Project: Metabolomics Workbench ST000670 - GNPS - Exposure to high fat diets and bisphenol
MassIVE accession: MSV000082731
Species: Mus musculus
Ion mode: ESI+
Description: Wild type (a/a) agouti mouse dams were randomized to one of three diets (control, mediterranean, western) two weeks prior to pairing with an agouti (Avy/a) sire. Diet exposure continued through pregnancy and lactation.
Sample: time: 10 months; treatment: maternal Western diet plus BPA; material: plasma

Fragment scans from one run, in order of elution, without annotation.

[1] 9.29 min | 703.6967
mz_array: [360.352, 361.354, 362.357, 640.625, 641.631, 642.635, 703.696]
intensity_array: [55, 113, 76, 31, 25, 808, 999]

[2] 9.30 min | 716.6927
mz_array: [59.062, 343.222, 703.694, 711.567, 716.690]
intensity_array: [428, 45, 55, 856, 999]

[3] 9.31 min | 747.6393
mz_array: [59.062, 88.113, 89.115, 184.072, 369.350, 383.366, 395.365, 640.618, 641.629, 671.578, 681.623, 687.629, 711.572, 711.596, 716.622, 716.643, 716.692, 734.569, 734.641, 734.720, 747.634]
intensity_array: [160, 146, 57, 190, 291, 31, 31, 35, 62, 68, 108, 56, 72, 32, 32, 35, 414, 999, 889, 63, 934]

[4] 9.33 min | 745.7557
mz_array: [88.075, 88.112, 311.222, 369.351, 581.542, 643.633, 696.591]
intensity_array: [48, 395, 38, 447, 42, 33, 999]

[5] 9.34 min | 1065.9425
mz_array: [149.022, 167.032, 279.158, 355.251, 360.350, 373.260, 391.283, 640.627, 675.664, 696.584, 756.606, 1065.942]
intensity_array: [122, 34, 72, 55, 49, 32, 999, 687, 289, 135, 366, 337]

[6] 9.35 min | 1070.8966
mz_array: [391.283, 413.265, 640.627, 663.452, 675.663, 680.620, 1065.844, 1065.941, 1070.895]
intensity_array: [180, 999, 228, 34, 69, 867, 31, 120, 971]

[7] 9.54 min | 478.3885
mz_array: [88.113, 383.331, 478.388]
intensity_array: [999, 152, 220]

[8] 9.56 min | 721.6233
mz_array: [59.062, 717.597, 721.620]
intensity_array: [37, 999, 201]

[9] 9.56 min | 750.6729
mz_array: [88.112, 451.217, 580.527, 717.600, 721.483, 721.527, 721.623, 750.671]
intensity_array: [169, 31, 62, 999, 268, 39, 440, 440]

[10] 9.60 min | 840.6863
mz_array: [184.071, 197.080, 439.377, 450.367, 519.446, 543.441, 545.453, 547.476, 551.503, 569.446, 573.482, 579.531, 597.486, 599.505, 694.538, 712.571, 712.640, 721.486, 763.510, 763.598, 775.540, 777.621, 782.567, 795.550, 795.633, 823.686]
intensity_array: [49, 89, 88, 46, 63, 233, 61, 46, 62, 57, 53, 158, 51, 293, 60, 57, 160, 31, 39, 32, 39, 35, 64, 30, 999, 201]

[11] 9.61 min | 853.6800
mz_array: [59.062, 337.273, 519.437, 543.442, 547.469, 571.478, 597.494, 599.501, 712.651, 795.631, 823.681, 840.602, 840.638, 840.701, 853.686]
intensity_array: [60, 38, 39, 168, 47, 31, 48, 222, 48, 189, 84, 58, 82, 999, 679]

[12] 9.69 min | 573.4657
mz_array: [59.061, 165.109, 384.324, 391.287, 412.348, 415.269, 480.130, 480.277, 480.329, 480.397, 480.424, 480.461, 480.548, 515.001, 538.486, 555.560, 556.312, 556.352, 567.264, 573.471]
intensity_array: [374, 20, 40, 91, 42, 52, 22, 34, 157, 435, 22, 70, 135, 46, 95, 75, 24, 24, 49, 999]

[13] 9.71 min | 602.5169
mz_array: [88.112, 134.092, 149.058, 163.109, 167.071, 203.162, 212.117, 219.173, 264.269, 419.355, 419.382, 475.415, 531.405, 531.475, 548.279, 548.338, 548.384, 548.495, 548.529, 602.522]
intensity_array: [915, 61, 360, 45, 114, 100, 363, 222, 86, 845, 72, 999, 264, 305, 165, 165, 310, 914, 83, 420]

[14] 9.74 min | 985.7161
mz_array: [291.230, 655.491, 916.731, 963.724, 980.756, 980.813, 985.709]
intensity_array: [42, 92, 34, 603, 121, 25, 999]

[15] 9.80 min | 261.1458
mz_array: [59.061, 98.975, 99.980, 116.985, 117.988, 134.994, 140.003, 142.041, 158.012, 159.015, 176.019, 177.002, 177.039, 178.011, 178.047, 195.015, 195.053, 196.018, 196.054, 200.039, 200.058, 200.981, 201.060, 220.095, 222.912, 227.187, 238.069, 242.972]
intensity_array: [129, 999, 209, 175, 221, 215, 347, 114, 533, 505, 159, 692, 143, 335, 223, 568, 384, 569, 209, 101, 169, 102, 203, 106, 107, 216, 74, 112]

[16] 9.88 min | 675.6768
mz_array: [321.312, 338.341, 360.353, 395.259, 412.302, 616.170, 640.630, 658.648]
intensity_array: [46, 483, 104, 58, 76, 122, 374, 999]

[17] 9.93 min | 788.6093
mz_array: [184.072, 185.075, 239.056, 255.053, 271.045, 289.059, 369.348, 479.300, 491.343, 507.335, 551.506, 617.173, 647.563, 682.609, 731.586, 743.618, 761.644, 778.565, 778.655, 778.727, 778.770, 788.613]
intensity_array: [223, 10, 15, 15, 8, 11, 63, 9, 54, 10, 9, 7, 8, 37, 10, 134, 15, 11, 98, 7, 12, 999]

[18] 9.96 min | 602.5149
mz_array: [88.111, 453.373, 602.518]
intensity_array: [999, 138, 921]

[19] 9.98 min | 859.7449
mz_array: [59.063, 184.071, 559.471, 561.488, 571.468, 573.484, 585.485, 597.487, 599.502, 758.572, 839.710, 849.692, 856.585, 856.737, 857.168, 859.743]
intensity_array: [93, 26, 149, 163, 25, 32, 38, 71, 110, 54, 94, 329, 68, 832, 30, 999]

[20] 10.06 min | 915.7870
mz_array: [88.112, 599.501, 602.524, 603.534, 604.536, 879.745, 898.755, 911.780, 915.794]
intensity_array: [73, 298, 36, 170, 377, 46, 77, 999, 890]

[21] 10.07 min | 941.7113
mz_array: [88.112, 89.116, 577.515, 578.521, 587.500, 604.532, 611.501, 620.541, 623.500, 625.517, 633.485, 647.499, 850.696, 911.780, 914.831, 915.731, 915.770, 915.803, 924.759, 928.733, 928.818, 932.767, 941.698]
intensity_array: [746, 81, 113, 152, 87, 41, 170, 31, 69, 37, 36, 43, 36, 34, 87, 58, 35, 30, 37, 505, 88, 999, 469]

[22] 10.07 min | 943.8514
mz_array: [88.112, 577.521, 578.518, 599.499, 623.499, 928.736, 932.762, 941.697, 941.827]
intensity_array: [37, 41, 57, 38, 74, 41, 106, 408, 999]

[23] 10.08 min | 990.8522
mz_array: [88.112, 601.517, 626.518, 627.531, 931.765, 943.698, 944.785, 948.794, 949.726, 964.724, 964.758, 964.819, 973.777, 990.845]
intensity_array: [195, 13, 13, 23, 17, 15, 12, 385, 24, 38, 14, 229, 12, 999]

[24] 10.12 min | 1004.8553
mz_array: [102.127, 337.273, 339.288, 623.503, 625.518, 647.500, 649.518, 651.537, 671.502, 673.519, 953.760, 970.786, 1004.862]
intensity_array: [156, 45, 59, 256, 280, 31, 549, 20, 68, 61, 102, 670, 999]

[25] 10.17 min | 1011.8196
mz_array: [203.179, 269.226, 287.236, 337.274, 339.288, 361.272, 429.372, 430.377, 599.502, 601.518, 623.504, 625.517, 647.502, 649.517, 926.733, 929.759, 946.784, 951.719, 953.750, 1011.819]
intensity_array: [43, 46, 44, 65, 178, 33, 43, 37, 264, 760, 164, 999, 326, 325, 67, 194, 309, 107, 39, 325]

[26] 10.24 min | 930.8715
mz_array: [102.127, 203.178, 269.225, 287.236, 337.272, 339.289, 575.500, 599.501, 601.516, 603.533, 623.499, 625.516, 905.754, 922.784]
intensity_array: [146, 31, 41, 43, 81, 74, 40, 46, 999, 34, 315, 316, 103, 79]

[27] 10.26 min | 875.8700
mz_array: [573.486, 574.491, 575.497, 576.504, 577.510, 578.513, 579.525, 599.504, 600.507, 601.511, 602.516, 603.526, 604.529, 840.739, 858.754, 872.969]
intensity_array: [38, 167, 422, 795, 999, 750, 34, 38, 219, 496, 574, 350, 291, 49, 548, 33]

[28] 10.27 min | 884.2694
mz_array: [563.501, 573.487, 574.489, 575.498, 576.503, 577.509, 578.513, 579.523, 579.823, 580.829, 581.836, 585.489, 587.501, 589.521, 599.503, 600.504, 601.509, 602.514, 603.525, 604.530, 611.501, 611.878, 612.884, 625.517, 858.752, 866.835, 867.739, 875.778]
intensity_array: [432, 36, 141, 553, 768, 999, 776, 39, 187, 137, 67, 89, 47, 41, 94, 210, 521, 579, 351, 304, 96, 80, 43, 82, 288, 88, 120, 889]

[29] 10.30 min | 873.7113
mz_array: [261.220, 263.236, 313.273, 339.288, 573.487, 574.490, 575.501, 576.504, 577.518, 578.521, 599.502, 600.505, 601.519, 602.521, 604.537, 834.753, 838.735, 856.746, 870.971]
intensity_array: [47, 44, 39, 35, 300, 522, 748, 999, 259, 437, 486, 843, 213, 442, 40, 40, 87, 655, 56]

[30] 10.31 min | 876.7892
mz_array: [263.235, 339.288, 573.487, 574.490, 575.502, 576.505, 577.513, 578.519, 579.521, 580.532, 599.502, 600.505, 601.517, 602.519, 603.520, 604.531, 838.726, 856.745, 859.757, 873.772, 876.785]
intensity_array: [31, 30, 176, 318, 524, 999, 251, 378, 76, 31, 322, 635, 170, 326, 72, 45, 35, 104, 83, 51, 993]
